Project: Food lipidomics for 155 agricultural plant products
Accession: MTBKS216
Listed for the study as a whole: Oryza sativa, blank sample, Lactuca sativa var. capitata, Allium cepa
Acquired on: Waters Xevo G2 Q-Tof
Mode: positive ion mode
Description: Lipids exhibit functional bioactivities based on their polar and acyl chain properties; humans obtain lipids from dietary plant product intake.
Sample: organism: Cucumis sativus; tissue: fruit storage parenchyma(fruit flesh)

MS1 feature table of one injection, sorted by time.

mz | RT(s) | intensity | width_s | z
149.024 | 50 | 4.7e2 | 3 | -
258.121 | 51 | 3.7e2 | 2 | -
144.987 | 52 | 3.4e2 | 4 | -
171.151 | 52 | 7.4e2 | 3 | -
351.257 | 52 | 6.8e2 | 3 | -
313.242 | 52 | 4.1e2 | 2 | -
277.219 | 52 | 3.3e2 | 4 | -
147.933 | 53 | 1.2e3 | 24 | -
351.250 | 53 | 4.4e2 | 2 | -
188.957 | 53 | 9.6e2 | 2 | -
293.212 | 53 | 3.7e2 | 6 | -
313.231 | 53 | 3.6e2 | 4 | -
349.236 | 53 | 9.9e2 | 4 | -
153.127 | 54 | 3.6e2 | 2 | -
190.958 | 54 | 9.6e2 | 12 | -
181.122 | 54 | 8.8e2 | 4 | -
190.961 | 55 | 1.3e3 | 3 | -
351.248 | 55 | 4.3e2 | 2 | -
144.983 | 55 | 5.9e2 | 5 | -
155.106 | 55 | 4.3e2 | 3 | -
155.976 | 55 | 4.0e2 | 3 | -
197.003 | 56 | 7.6e2 | 5 | -
181.126 | 56 | 5.7e2 | 2 | -
313.235 | 56 | 5.4e2 | 2 | -
169.138 | 56 | 4.3e2 | 3 | -
171.151 | 56 | 9.8e2 | 2 | -
295.225 | 56 | 5.5e2 | 4 | -
188.960 | 57 | 8.1e2 | 7 | -
149.929 | 57 | 7.4e2 | 2 | -
209.193 | 57 | 3.7e2 | 2 | -
213.185 | 57 | 3.4e2 | 2 | -
128.109 | 57 | 6.8e2 | 2 | -
155.973 | 57 | 4.9e2 | 3 | -
293.206 | 57 | 3.5e2 | 2 | -
183.144 | 58 | 8.7e2 | 2 | -
149.022 | 58 | 4.0e2 | 2 | -
181.123 | 58 | 6.5e2 | 4 | -
313.240 | 58 | 4.3e2 | 2 | -
169.130 | 58 | 3.8e2 | 2 | -
155.105 | 58 | 3.5e2 | 2 | -
144.982 | 59 | 7.6e2 | 2 | -
114.089 | 59 | 6.2e2 | 2 | -
241.179 | 59 | 4.4e2 | 2 | -
129.101 | 59 | 4.9e2 | 1 | -
199.171 | 59 | 5.4e2 | 5 | -
197.001 | 60 | 5.0e2 | 3 | -
182.991 | 60 | 4.2e2 | 2 | -
169.136 | 61 | 6.4e2 | 1 | -
221.118 | 61 | 1.2e3 | 8 | -
203.107 | 61 | 5.4e2 | 1 | -
294.207 | 61 | 1.3e3 | 8 | -
171.146 | 62 | 1.1e3 | 2 | -
277.180 | 62 | 7.5e2 | 5 | -
351.251 | 62 | 3.4e2 | 3 | -
293.211 | 63 | 7.0e2 | 7 | -
207.160 | 64 | 3.4e2 | 5 | -
171.149 | 65 | 8.7e2 | 9 | -
199.172 | 65 | 6.7e2 | 5 | -
351.250 | 65 | 4.1e2 | 3 | -
149.024 | 65 | 3.3e2 | 7 | -
213.187 | 65 | 3.4e2 | 4 | -
149.932 | 66 | 1.0e3 | 13 | -
170.129 | 67 | 8.6e2 | 6 | -
219.174 | 67 | 4.9e2 | 1 | -
351.257 | 67 | 4.7e2 | 2 | -
182.987 | 68 | 4.2e2 | 3 | -
144.981 | 68 | 4.7e2 | 3 | -
155.975 | 68 | 3.7e2 | 2 | -
171.136 | 68 | 3.6e2 | 2 | -
215.026 | 68 | 3.6e2 | 1 | -
196.997 | 69 | 6.9e2 | 2 | -
197.004 | 69 | 5.5e2 | 2 | -
213.186 | 69 | 3.4e2 | 4 | -
704.518 | 70 | 4.9e2 | 3 | -
190.960 | 70 | 6.9e2 | 2 | -
219.178 | 70 | 5.5e2 | 3 | -
197.000 | 70 | 4.9e2 | 4 | -
270.320 | 70 | 3.3e2 | 2 | -
351.256 | 70 | 4.9e2 | 2 | -
353.270 | 71 | 4.4e2 | 2 | -
270.313 | 71 | 7.5e2 | 5 | -
616.462 | 71 | 5.3e2 | 1 | -
369.267 | 71 | 4.5e2 | 1 | -
128.108 | 71 | 4.5e2 | 3 | -
219.178 | 72 | 6.3e2 | 2 | 1
147.932 | 72 | 1.1e3 | 9 | -
170.127 | 72 | 6.7e2 | 4 | -
353.263 | 72 | 5.2e2 | 2 | -
144.985 | 72 | 4.1e2 | 3 | -
207.160 | 73 | 5.4e2 | 3 | -
149.023 | 73 | 4.1e2 | 3 | -
278.224 | 73 | 3.5e2 | 2 | -
128.106 | 73 | 3.5e2 | 2 | -
182.987 | 73 | 3.3e2 | 3 | -
572.434 | 73 | 4.2e2 | 3 | -
227.202 | 73 | 4.2e2 | 3 | -
369.261 | 73 | 3.4e2 | 3 | -
197.003 | 74 | 5.1e2 | 3 | -
171.147 | 74 | 1.3e3 | 6 | -
155.975 | 74 | 3.7e2 | 4 | -
209.153 | 74 | 3.4e2 | 3 | -
149.931 | 74 | 1.2e3 | 9 | -
199.170 | 74 | 9.0e2 | 2 | -
213.187 | 74 | 5.9e2 | 1 | -
294.211 | 74 | 3.2e2 | 4 | -
144.982 | 75 | 4.3e2 | 4 | -
219.174 | 75 | 3.4e2 | 3 | -
528.413 | 76 | 4.7e2 | 3 | -
369.261 | 76 | 3.5e2 | 1 | -
255.230 | 76 | 4.8e2 | 2 | -
147.932 | 77 | 9.7e2 | 2 | -
278.216 | 77 | 3.3e2 | 3 | -
197.004 | 77 | 6.8e2 | 2 | -
241.218 | 77 | 5.0e2 | 2 | -
182.985 | 77 | 3.5e2 | 2 | -
265.144 | 78 | 9.7e2 | 3 | -
191.072 | 78 | 3.8e2 | 3 | -
440.355 | 78 | 3.3e2 | 2 | -
209.082 | 78 | 8.1e2 | 6 | -
190.959 | 78 | 1.0e3 | 6 | -
171.151 | 78 | 7.5e2 | 3 | -
183.150 | 78 | 3.6e2 | 1 | -
267.172 | 78 | 5.3e2 | 3 | -
199.137 | 79 | 4.6e2 | 1 | -
197.000 | 79 | 6.7e2 | 1 | -
169.129 | 79 | 5.8e2 | 4 | -
155.106 | 79 | 3.8e2 | 2 | -
519.322 | 79 | 1.3e3 | 3 | -
259.194 | 79 | 4.0e2 | 3 | -
207.160 | 79 | 3.3e2 | 3 | -
147.934 | 80 | 7.3e2 | 4 | -
167.034 | 80 | 4.5e2 | 4 | -
318.279 | 80 | 3.4e2 | 2 | -
170.131 | 80 | 6.0e2 | 2 | -
199.171 | 81 | 5.5e2 | 2 | -
171.149 | 81 | 8.5e2 | 3 | -
129.103 | 81 | 3.7e2 | 4 | -
213.182 | 82 | 4.0e2 | 2 | -
299.278 | 82 | 4.1e2 | 3 | -
188.960 | 82 | 7.2e2 | 4 | -
519.343 | 82 | 6.0e2 | 4 | -
280.264 | 83 | 1.2e3 | 6 | -
170.127 | 83 | 9.7e2 | 4 | -
196.997 | 83 | 3.6e2 | 2 | -
213.185 | 83 | 8.7e2 | 3 | -
251.183 | 83 | 3.5e2 | 2 | -
147.932 | 83 | 1.3e3 | 20 | -
199.175 | 83 | 4.0e2 | 2 | -
167.108 | 83 | 3.6e2 | 2 | -
129.100 | 83 | 3.4e2 | 1 | -
169.133 | 84 | 5.5e2 | 4 | -
316.320 | 84 | 5.8e2 | 4 | -
129.105 | 84 | 4.1e2 | 2 | -
128.107 | 85 | 6.7e2 | 3 | -
197.002 | 85 | 6.7e2 | 1 | -
299.279 | 85 | 4.8e2 | 1 | -
227.199 | 85 | 4.5e2 | 2 | -
144.983 | 85 | 8.1e2 | 2 | -
291.251 | 85 | 3.6e2 | 2 | -
196.993 | 85 | 6.0e2 | 2 | -
476.279 | 85 | 4.0e2 | 3 | -
199.175 | 87 | 5.0e2 | 2 | -
519.334 | 87 | 7.6e2 | 4 | -
188.959 | 87 | 1.1e3 | 3 | -
190.953 | 87 | 5.1e2 | 2 | -
149.024 | 89 | 5.0e2 | 6 | -
279.232 | 90 | 6.8e2 | 4 | -
197.003 | 90 | 5.8e2 | 5 | -
278.222 | 90 | 5.1e2 | 3 | -
537.317 | 90 | 3.8e2 | 2 | -
537.286 | 90 | 7.6e2 | 2 | -
354.267 | 90 | 5.4e2 | 1 | -
538.308 | 91 | 5.1e2 | 2 | -
213.188 | 91 | 3.8e2 | 2 | -
321.242 | 91 | 4.3e2 | 2 | -
213.150 | 91 | 3.3e2 | 1 | -
533.361 | 91 | 8.1e2 | 2 | -
354.271 | 91 | 8.3e2 | 4 | -
533.353 | 91 | 7.7e2 | 2 | -
546.360 | 92 | 7.2e2 | 4 | -
335.258 | 92 | 6.5e2 | 2 | -
367.283 | 92 | 6.0e2 | 1 | -
199.171 | 92 | 5.5e2 | 3 | -
227.203 | 92 | 3.7e2 | 8 | -
537.309 | 92 | 9.1e2 | 2 | -
497.312 | 92 | 8.3e2 | 3 | 1
188.959 | 92 | 8.9e2 | 6 | -
171.153 | 92 | 7.4e2 | 2 | -
575.390 | 93 | 3.2e2 | 2 | -
574.386 | 93 | 3.7e2 | 2 | -
537.298 | 93 | 1.0e3 | 5 | -
241.218 | 93 | 3.2e2 | 2 | -
533.356 | 93 | 6.5e2 | 2 | -
149.936 | 93 | 6.2e2 | 2 | -
497.321 | 93 | 5.5e2 | 2 | -
128.109 | 93 | 4.7e2 | 2 | -
169.134 | 94 | 6.9e2 | 5 | -
478.293 | 94 | 5.4e2 | 2 | -
190.956 | 94 | 6.4e2 | 4 | -
149.021 | 95 | 4.6e2 | 2 | -
537.308 | 95 | 5.2e2 | 2 | -
197.001 | 95 | 3.6e2 | 3 | -
544.431 | 95 | 7.0e2 | 1 | -
199.175 | 96 | 8.4e2 | 2 | -
277.220 | 96 | 4.0e2 | 2 | -
128.107 | 96 | 5.6e2 | 2 | -
111.092 | 96 | 4.8e2 | 1 | -
196.995 | 96 | 3.3e2 | 4 | -
190.964 | 96 | 7.0e2 | 2 | -
144.981 | 97 | 4.9e2 | 3 | -
213.183 | 97 | 3.7e2 | 4 | -
343.308 | 97 | 4.7e2 | 2 | -
317.290 | 97 | 3.7e2 | 5 | -
301.214 | 98 | 4.1e2 | 2 | -
199.167 | 98 | 5.1e2 | 7 | -
241.204 | 98 | 4.0e2 | 3 | -
301.218 | 99 | 4.3e2 | 5 | -
190.958 | 99 | 8.5e2 | 12 | -
284.331 | 99 | 3.6e2 | 2 | -
277.223 | 99 | 4.2e2 | 2 | -
169.139 | 99 | 3.8e2 | 3 | -
149.022 | 100 | 6.2e2 | 4 | -
478.295 | 100 | 5.7e2 | 3 | -
183.136 | 100 | 4.1e2 | 2 | -
317.281 | 100 | 3.3e2 | 4 | -
463.273 | 100 | 4.3e2 | 2 | -
169.135 | 100 | 5.3e2 | 8 | -
251.191 | 100 | 3.5e2 | 3 | -
482.325 | 101 | 3.9e2 | 3 | -
185.118 | 101 | 3.4e2 | 2 | -
170.130 | 101 | 7.9e2 | 7 | -
328.287 | 101 | 4.6e2 | 5 | -
688.515 | 101 | 4.0e2 | 3 | -
209.151 | 102 | 3.8e2 | 1 | -
316.282 | 102 | 5.4e2 | 3 | -
458.312 | 102 | 6.6e2 | 3 | -
199.172 | 102 | 5.3e2 | 3 | -
128.108 | 103 | 9.3e2 | 2 | -
197.002 | 103 | 6.1e2 | 2 | -
272.255 | 103 | 4.0e2 | 3 | -
149.931 | 104 | 1.0e3 | 5 | -
600.469 | 105 | 5.5e2 | 3 | -
279.239 | 105 | 3.5e2 | 2 | -
199.168 | 105 | 6.3e2 | 2 | -
538.351 | 105 | 4.6e2 | 3 | -
171.132 | 105 | 3.8e2 | 1 | -
674.435 | 105 | 3.2e2 | 1 | -
423.279 | 105 | 7.6e2 | 4 | -
197.000 | 105 | 3.4e2 | 4 | -
478.292 | 105 | 1.0e3 | 3 | -
302.302 | 105 | 5.3e2 | 2 | -
227.201 | 106 | 4.3e2 | 8 | -
326.380 | 106 | 8.7e2 | 2 | 1
183.147 | 106 | 5.3e2 | 2 | -
423.266 | 106 | 8.0e2 | 3 | -
618.428 | 106 | 5.9e2 | 1 | -
129.105 | 106 | 4.3e2 | 4 | -
247.208 | 106 | 3.4e2 | 2 | -
402.354 | 107 | 5.9e2 | 2 | -
472.323 | 107 | 4.7e2 | 1 | -
327.332 | 107 | 3.5e2 | 1 | -
170.131 | 107 | 7.4e2 | 2 | -
556.440 | 107 | 5.4e2 | 3 | -
149.023 | 107 | 6.6e2 | 6 | -
227.165 | 107 | 5.0e2 | 2 | -
391.284 | 107 | 4.1e2 | 5 | -
316.287 | 107 | 3.5e2 | 5 | -
128.106 | 107 | 3.3e2 | 5 | -
199.169 | 108 | 9.2e2 | 4 | -
458.290 | 108 | 7.1e2 | 7 | -
207.156 | 108 | 3.9e2 | 3 | -
340.391 | 108 | 1.1e3 | 6 | -
562.353 | 109 | 7.0e2 | 5 | -
340.405 | 109 | 5.1e2 | 4 | -
574.388 | 109 | 3.5e2 | 4 | -
533.347 | 109 | 1.1e3 | 5 | -
512.416 | 109 | 7.1e2 | 3 | -
575.373 | 109 | 4.1e2 | 3 | -
139.116 | 109 | 3.2e2 | 5 | -
972.547 | 110 | 8.0e2 | 4 | -
552.336 | 110 | 4.4e2 | 3 | -
966.616 | 111 | 7.8e2 | 5 | -
548.344 | 111 | 5.3e2 | 4 | -
197.001 | 111 | 3.6e2 | 4 | -
622.421 | 111 | 3.5e2 | 4 | -
519.327 | 111 | 4.1e2 | 5 | -
424.363 | 112 | 8.0e2 | 3 | -
197.079 | 112 | 4.4e2 | 5 | -
171.150 | 113 | 1.0e3 | 11 | -
147.930 | 113 | 1.2e3 | 3 | -
197.004 | 113 | 4.7e2 | 3 | -
147.934 | 113 | 8.3e2 | 6 | -
188.959 | 113 | 7.7e2 | 5 | -
349.278 | 113 | 3.6e2 | 2 | -
618.416 | 114 | 5.0e2 | 2 | -
269.248 | 114 | 3.5e2 | 1 | -
345.317 | 114 | 6.4e2 | 4 | -
279.155 | 115 | 4.0e2 | 4 | -
349.274 | 115 | 1.1e3 | 3 | -
188.958 | 115 | 8.1e2 | 3 | -
363.311 | 115 | 7.0e2 | 3 | -
301.205 | 116 | 4.4e2 | 2 | -
149.932 | 116 | 1.2e3 | 13 | -
182.984 | 116 | 4.7e2 | 3 | -
427.357 | 116 | 3.7e2 | 3 | -
190.959 | 116 | 8.5e2 | 3 | -
459.166 | 117 | 6.0e2 | 2 | -
199.168 | 117 | 5.5e2 | 10 | -
349.269 | 117 | 7.2e2 | 1 | -
169.135 | 117 | 6.5e2 | 8 | -
455.302 | 117 | 4.5e2 | 2 | -
155.114 | 117 | 3.8e2 | 7 | -
461.178 | 117 | 3.7e2 | 2 | -
128.105 | 118 | 4.5e2 | 3 | -
285.222 | 118 | 4.4e2 | 3 | -
391.284 | 118 | 3.4e2 | 2 | -
319.286 | 118 | 6.0e2 | 4 | -
190.955 | 118 | 7.1e2 | 7 | -
181.152 | 118 | 4.7e2 | 5 | -
299.258 | 119 | 4.5e2 | 3 | -
297.207 | 119 | 3.3e2 | 2 | -
281.249 | 119 | 3.2e2 | 6 | -
461.167 | 119 | 6.8e2 | 5 | -
279.231 | 119 | 4.2e2 | 6 | -
263.235 | 120 | 1.0e3 | 3 | -
359.280 | 120 | 8.3e2 | 6 | -
163.148 | 120 | 6.7e2 | 5 | -
149.133 | 120 | 3.6e2 | 6 | -
384.311 | 122 | 1.2e3 | 5 | -
548.380 | 122 | 1.0e3 | 7 | -
863.532 | 122 | 9.3e2 | 5 | -
275.256 | 122 | 6.7e2 | 6 | -
391.215 | 122 | 6.5e2 | 5 | -
244.217 | 122 | 6.2e2 | 6 | -
412.340 | 122 | 5.6e2 | 5 | -
459.172 | 122 | 4.9e2 | 6 | -
337.271 | 122 | 4.3e2 | 4 | -
521.346 | 123 | 4.5e2 | 6 | -
129.104 | 123 | 3.5e2 | 7 | -
299.152 | 124 | 1.0e3 | 6 | -
171.151 | 124 | 1.0e3 | 7 | -
508.331 | 124 | 3.4e2 | 5 | -
472.401 | 124 | 7.3e2 | 2 | -
227.200 | 124 | 3.9e2 | 12 | -
675.453 | 125 | 4.6e2 | 2 | -
813.523 | 125 | 4.0e2 | 4 | -
147.933 | 125 | 1.3e3 | 5 | -
674.440 | 125 | 6.9e2 | 9 | -
139.125 | 125 | 4.3e2 | 3 | -
812.504 | 126 | 6.4e2 | 2 | -
128.111 | 126 | 3.8e2 | 2 | -
675.445 | 126 | 4.3e2 | 2 | -
190.960 | 126 | 1.1e3 | 4 | -
798.495 | 126 | 6.7e2 | 2 | -
812.518 | 127 | 7.5e2 | 4 | -
336.327 | 127 | 5.6e2 | 4 | -
149.025 | 127 | 5.1e2 | 17 | -
301.219 | 127 | 4.8e2 | 3 | -
171.150 | 127 | 8.5e2 | 2 | -
188.959 | 127 | 8.0e2 | 13 | -
129.105 | 127 | 4.6e2 | 2 | -
799.487 | 127 | 4.0e2 | 5 | -
199.175 | 127 | 5.2e2 | 4 | -
1029.327 | 127 | 3.8e2 | 2 | -
228.198 | 127 | 3.4e2 | 2 | -
169.130 | 128 | 5.7e2 | 2 | -
674.451 | 128 | 5.8e2 | 2 | -
618.433 | 128 | 3.5e2 | 4 | -
770.472 | 128 | 5.5e2 | 4 | -
701.458 | 128 | 4.8e2 | 4 | -
428.360 | 128 | 4.0e2 | 4 | -
312.365 | 129 | 7.1e2 | 6 | -
255.229 | 129 | 5.7e2 | 4 | -
197.004 | 130 | 3.9e2 | 4 | -
588.366 | 131 | 9.0e2 | 4 | -
1060.680 | 131 | 6.4e2 | 2 | -
179.072 | 131 | 5.9e2 | 4 | -
624.427 | 131 | 4.9e2 | 4 | -
155.121 | 131 | 4.6e2 | 4 | -
301.222 | 131 | 3.3e2 | 4 | -
553.364 | 131 | 5.4e2 | 4 | -
693.231 | 131 | 5.2e2 | 5 | -
301.215 | 131 | 4.1e2 | 8 | -
526.348 | 131 | 3.8e2 | 2 | -
495.312 | 132 | 9.3e2 | 3 | -
184.076 | 132 | 7.0e2 | 4 | -
429.375 | 132 | 6.3e2 | 4 | -
658.414 | 132 | 3.3e2 | 4 | -
171.146 | 132 | 6.4e2 | 2 | -
429.370 | 132 | 6.1e2 | 4 | -
300.291 | 132 | 3.5e2 | 6 | -
589.370 | 133 | 5.1e2 | 5 | -
169.135 | 133 | 6.3e2 | 7 | -
704.500 | 135 | 4.3e2 | 4 | -
690.524 | 135 | 4.6e2 | 3 | -
183.150 | 136 | 6.3e2 | 6 | -
255.233 | 136 | 3.2e2 | 3 | -
618.436 | 136 | 4.1e2 | 3 | -
584.468 | 136 | 4.1e2 | 3 | -
169.136 | 137 | 6.7e2 | 6 | -
